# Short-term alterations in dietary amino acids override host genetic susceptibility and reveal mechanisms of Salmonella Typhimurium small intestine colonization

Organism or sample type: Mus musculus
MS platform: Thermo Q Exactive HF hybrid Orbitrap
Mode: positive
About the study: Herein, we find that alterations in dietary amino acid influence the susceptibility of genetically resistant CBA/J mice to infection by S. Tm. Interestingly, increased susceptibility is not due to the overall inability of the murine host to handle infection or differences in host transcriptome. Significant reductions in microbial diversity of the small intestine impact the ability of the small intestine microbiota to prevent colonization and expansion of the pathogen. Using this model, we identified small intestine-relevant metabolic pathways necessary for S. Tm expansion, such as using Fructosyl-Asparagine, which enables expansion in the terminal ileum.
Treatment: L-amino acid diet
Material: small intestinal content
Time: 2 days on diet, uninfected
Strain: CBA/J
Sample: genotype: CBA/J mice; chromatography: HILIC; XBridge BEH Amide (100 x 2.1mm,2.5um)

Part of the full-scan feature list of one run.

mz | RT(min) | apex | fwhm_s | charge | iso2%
188.092 | 3.92 | 4.8e5 | 5 | - | -
265.155 | 3.92 | 6.3e5 | 6 | - | -
218.139 | 3.93 | 1.3e6 | 7 | - | -
512.345 | 3.94 | 5.9e5 | 7 | 1 | -
514.283 | 3.94 | 5.7e5 | 8 | - | -
1041.606 | 3.94 | 4.7e5 | 6 | - | -
74.096 | 3.95 | 1.8e6 | 6 | - | -
782.458 | 3.96 | 5.7e5 | 8 | 2 | -
401.276 | 3.96 | 4.2e5 | 5 | - | -
533.295 | 3.96 | 4.4e5 | 6 | - | -
497.305 | 3.98 | 3.9e5 | 9 | - | -
516.322 | 3.99 | 4.4e5 | 7 | - | -
516.318 | 3.99 | 3.9e5 | 7 | - | -
561.357 | 3.99 | 1.5e6 | 8 | 1 | -
374.276 | 3.99 | 5.7e5 | 9 | - | -
619.410 | 3.99 | 5.2e5 | 5 | 1 | -
516.278 | 3.99 | 3.9e5 | 6 | - | -
149.137 | 4.00 | 8.3e5 | 8 | - | -
76.076 | 4.01 | 1.0e6 | 1 | - | -
160.133 | 4.01 | 2.8e6 | 2 | - | -
74.096 | 4.02 | 1.8e6 | 2 | - | -
278.198 | 4.03 | 4.9e5 | 8 | - | -
160.133 | 4.03 | 2.6e6 | 1 | 1 | -
92.037 | 4.03 | 9.8e5 | 8 | 1 | -
160.133 | 4.05 | 2.4e6 | 3 | 1 | -
76.076 | 4.06 | 2.9e6 | 5 | - | -
118.086 | 4.06 | 5.4e5 | 7 | - | -
102.128 | 4.07 | 5.2e5 | 7 | - | -
494.812 | 4.07 | 6.5e5 | 1 | - | -
289.223 | 4.07 | 4.2e5 | 11 | - | -
721.507 | 4.08 | 4.8e5 | 14 | - | -
105.110 | 4.08 | 1.9e6 | 1 | - | -
74.096 | 4.10 | 2.1e6 | 4 | - | -
293.113 | 4.10 | 5.5e5 | 7 | 1 | -
92.037 | 4.11 | 8.3e5 | 2 | - | -
92.037 | 4.12 | 8.0e5 | 2 | - | -
513.300 | 4.13 | 8.2e5 | 13 | 1 | -
393.223 | 4.13 | 6.3e5 | 15 | - | -
520.314 | 4.13 | 3.9e5 | 11 | - | -
360.260 | 4.14 | 7.9e5 | 6 | 1 | -
74.096 | 4.14 | 3.0e6 | 4 | - | -
231.170 | 4.14 | 1.9e6 | 12 | - | -
92.037 | 4.14 | 7.5e5 | 5 | - | -
403.230 | 4.14 | 3.8e5 | 5 | 1 | -
519.310 | 4.15 | 1.3e6 | 13 | - | -
496.273 | 4.15 | 9.4e5 | 14 | 1 | 5
112.050 | 4.16 | 2.9e6 | 1 | - | -
231.170 | 4.17 | 2.8e6 | 1 | - | -
228.098 | 4.18 | 1.4e6 | 1 | - | -
302.208 | 4.18 | 1.3e6 | 8 | - | -
478.262 | 4.18 | 7.7e5 | 14 | - | -
494.812 | 4.19 | 1.5e6 | 1 | - | -
74.096 | 4.20 | 3.3e6 | 1 | - | -
286.151 | 4.20 | 8.5e5 | 6 | 1 | -
231.170 | 4.20 | 3.6e6 | 4 | 1 | -
228.098 | 4.20 | 2.4e6 | 1 | - | -
509.289 | 4.22 | 4.0e5 | 6 | - | -
102.128 | 4.22 | 5.7e5 | 12 | - | -
140.071 | 4.23 | 4.8e5 | 7 | - | -
304.176 | 4.23 | 2.4e6 | 6 | 1 | -
120.102 | 4.23 | 5.7e5 | 8 | - | -
111.055 | 4.24 | 1.3e6 | 5 | 1 | 75
250.080 | 4.24 | 1.2e6 | 7 | - | -
90.092 | 4.24 | 5.2e5 | 1 | - | -
548.336 | 4.24 | 3.9e5 | 10 | 1 | -
434.327 | 4.24 | 3.0e6 | 10 | 1 | 5
92.037 | 4.24 | 7.1e5 | 9 | - | -
416.316 | 4.24 | 5.0e5 | 9 | 1 | 7
118.086 | 4.24 | 4.6e5 | 6 | - | -
74.096 | 4.24 | 3.5e6 | 1 | - | -
531.310 | 4.24 | 2.8e6 | 12 | 1 | -
328.223 | 4.24 | 1.3e6 | 13 | - | -
549.321 | 4.24 | 8.5e5 | 14 | - | -
514.284 | 4.24 | 7.2e5 | 11 | 1 | -
263.142 | 4.25 | 6.1e5 | 6 | 1 | -
217.155 | 4.27 | 7.6e5 | 8 | - | -
120.102 | 4.28 | 5.6e5 | 2 | - | -
118.086 | 4.28 | 4.4e5 | 2 | - | -
141.034 | 4.29 | 1.6e6 | 2 | - | -
155.129 | 4.29 | 9.8e5 | 6 | 1 | -
173.129 | 4.29 | 4.1e5 | 7 | - | -
316.223 | 4.29 | 9.4e5 | 6 | 1 | -
533.272 | 4.29 | 7.2e5 | 6 | 1 | 6
90.092 | 4.30 | 1.5e6 | 4 | 1 | -
265.155 | 4.30 | 6.3e5 | 5 | 1 | -
500.167 | 4.31 | 1.2e6 | 4 | 1 | 4
295.165 | 4.31 | 1.1e6 | 6 | 1 | -
102.128 | 4.31 | 5.8e5 | 3 | - | -
394.176 | 4.31 | 4.3e5 | 8 | 1 | -
507.273 | 4.31 | 3.8e5 | 6 | 1 | -
630.382 | 4.31 | 7.9e5 | 8 | - | -
111.055 | 4.32 | 1.5e6 | 8 | - | -
313.125 | 4.33 | 1.1e6 | 4 | 1 | -
314.146 | 4.33 | 5.6e5 | 4 | 1 | -
295.058 | 4.33 | 4.1e5 | 7 | 1 | -
291.070 | 4.34 | 2.4e6 | 7 | 1 | -
273.076 | 4.34 | 1.4e6 | 7 | 1 | -
563.139 | 4.34 | 4.2e5 | 5 | 1 | -
794.394 | 4.35 | 5.1e5 | 4 | - | -
548.296 | 4.35 | 5.1e5 | 9 | - | -
541.157 | 4.35 | 1.4e6 | 5 | - | -
559.151 | 4.35 | 1.3e6 | 6 | 1 | 4
102.128 | 4.37 | 5.7e5 | 2 | - | -
74.096 | 4.38 | 3.5e6 | 2 | - | -
127.123 | 4.38 | 7.4e5 | 7 | 1 | -
92.037 | 4.38 | 6.0e5 | 1 | - | -
332.124 | 4.38 | 2.1e6 | 7 | 1 | -
84.081 | 4.39 | 3.9e5 | 8 | - | -
74.096 | 4.40 | 3.5e6 | 2 | - | -
118.086 | 4.42 | 5.9e5 | 46 | - | -
74.096 | 4.42 | 3.4e6 | 2 | - | -
120.102 | 4.42 | 9.3e5 | 1 | - | -
445.375 | 4.42 | 4.2e5 | 11 | - | -
302.207 | 4.44 | 7.5e5 | 22 | 1 | -
134.118 | 4.44 | 7.4e5 | 6 | - | -
229.155 | 4.45 | 1.4e6 | 2 | - | -
137.046 | 4.46 | 3.4e6 | 2 | - | -
104.107 | 4.46 | 2.7e6 | 5 | - | -
120.102 | 4.46 | 1.4e6 | 2 | - | -
102.091 | 4.46 | 3.9e5 | 9 | 1 | -
152.057 | 4.47 | 7.8e5 | 1 | - | -
137.046 | 4.49 | 2.3e6 | 1 | - | -
572.252 | 4.49 | 5.0e5 | 8 | 1 | 6
498.282 | 4.49 | 4.7e5 | 6 | 1 | 6
631.301 | 4.49 | 6.1e5 | 3 | 1 | 6
74.096 | 4.50 | 3.6e6 | 4 | - | -
327.152 | 4.51 | 3.3e6 | 2 | 1 | 12
229.155 | 4.51 | 3.1e6 | 6 | - | -
568.291 | 4.51 | 9.0e5 | 6 | - | -
92.037 | 4.51 | 6.5e5 | 11 | - | -
103.087 | 4.51 | 5.2e5 | 2 | - | -
120.102 | 4.52 | 2.9e6 | 3 | 1 | -
230.158 | 4.52 | 3.8e5 | 6 | - | -
103.087 | 4.52 | 6.4e5 | 4 | - | -
528.299 | 4.52 | 6.0e5 | 7 | - | -
113.071 | 4.54 | 4.9e5 | 5 | - | -
74.096 | 4.55 | 3.2e6 | 2 | - | -
74.096 | 4.56 | 3.6e6 | 4 | - | -
120.102 | 4.56 | 2.6e6 | 4 | - | -
111.055 | 4.57 | 2.0e6 | 7 | - | -
190.071 | 4.57 | 7.2e5 | 2 | - | -
362.217 | 4.58 | 1.1e6 | 7 | 1 | -
431.097 | 4.58 | 4.1e5 | 8 | 1 | -
172.097 | 4.58 | 3.8e5 | 3 | - | -
104.107 | 4.59 | 1.8e6 | 4 | - | -
711.070 | 4.59 | 1.1e6 | 8 | - | -
715.064 | 4.59 | 1.0e6 | 8 | - | -
717.061 | 4.59 | 6.3e5 | 8 | - | -
709.073 | 4.59 | 5.4e5 | 8 | 1 | -
111.055 | 4.60 | 2.2e6 | 2 | - | -
172.097 | 4.60 | 4.0e5 | 1 | 1 | -
713.067 | 4.60 | 1.3e6 | 8 | - | -
532.294 | 4.61 | 1.4e6 | 8 | - | -
246.134 | 4.61 | 8.9e5 | 13 | 1 | -
74.096 | 4.62 | 3.4e6 | 2 | - | -
130.050 | 4.63 | 9.7e5 | 6 | 1 | -
217.097 | 4.63 | 8.4e5 | 7 | - | -
597.288 | 4.63 | 2.1e6 | 7 | 1 | 7
549.321 | 4.63 | 1.6e6 | 8 | - | -
375.187 | 4.63 | 1.5e6 | 7 | - | -
190.071 | 4.64 | 1.5e6 | 4 | - | -
137.071 | 4.64 | 9.9e5 | 1 | - | -
450.245 | 4.65 | 5.2e5 | 6 | - | -
214.071 | 4.65 | 4.7e5 | 7 | 1 | -
137.071 | 4.65 | 2.2e6 | 1 | - | -
387.260 | 4.65 | 6.4e5 | 6 | - | -
74.096 | 4.66 | 3.5e6 | 2 | - | -
104.107 | 4.66 | 1.6e6 | 7 | - | -
155.082 | 4.66 | 6.3e5 | 6 | 1 | -
391.207 | 4.67 | 1.2e6 | 6 | 1 | -
111.055 | 4.67 | 2.6e6 | 3 | 1 | -
379.207 | 4.68 | 1.1e6 | 4 | 1 | -
386.265 | 4.68 | 4.9e5 | 8 | 1 | -
583.324 | 4.69 | 4.4e5 | 6 | 1 | -
601.335 | 4.69 | 6.6e5 | 6 | 1 | 5
74.096 | 4.70 | 3.2e6 | 2 | - | -
111.055 | 4.70 | 2.4e6 | 1 | - | -
494.812 | 4.71 | 4.2e5 | 1 | - | -
146.092 | 4.73 | 3.6e6 | 1 | - | -
263.139 | 4.73 | 1.4e6 | 6 | 1 | -
494.811 | 4.75 | 6.0e5 | 1 | - | -
85.029 | 4.76 | 3.9e5 | 2 | - | -
347.091 | 4.77 | 6.2e5 | 6 | 1 | -
85.029 | 4.77 | 4.0e5 | 3 | - | -
494.812 | 4.78 | 8.3e5 | 1 | - | -
159.092 | 4.78 | 5.3e5 | 1 | - | -
450.244 | 4.79 | 4.7e5 | 9 | - | -
206.101 | 4.80 | 1.8e6 | 2 | - | -
332.218 | 4.80 | 1.2e6 | 8 | 1 | -
167.090 | 4.81 | 1.5e6 | 1 | - | -
157.076 | 4.81 | 7.1e5 | 2 | - | -
157.076 | 4.83 | 9.3e5 | 1 | - | -
791.424 | 4.83 | 4.4e5 | 8 | 2 | -
550.323 | 4.83 | 2.6e6 | 5 | 1 | 6
494.812 | 4.83 | 5.4e5 | 1 | - | -
782.911 | 4.84 | 7.4e5 | 6 | 2 | -
510.329 | 4.84 | 4.5e5 | 11 | 1 | -
295.165 | 4.84 | 1.5e6 | 6 | 1 | -
159.092 | 4.84 | 1.9e6 | 7 | 1 | -
128.131 | 4.84 | 1.6e6 | 1 | - | -
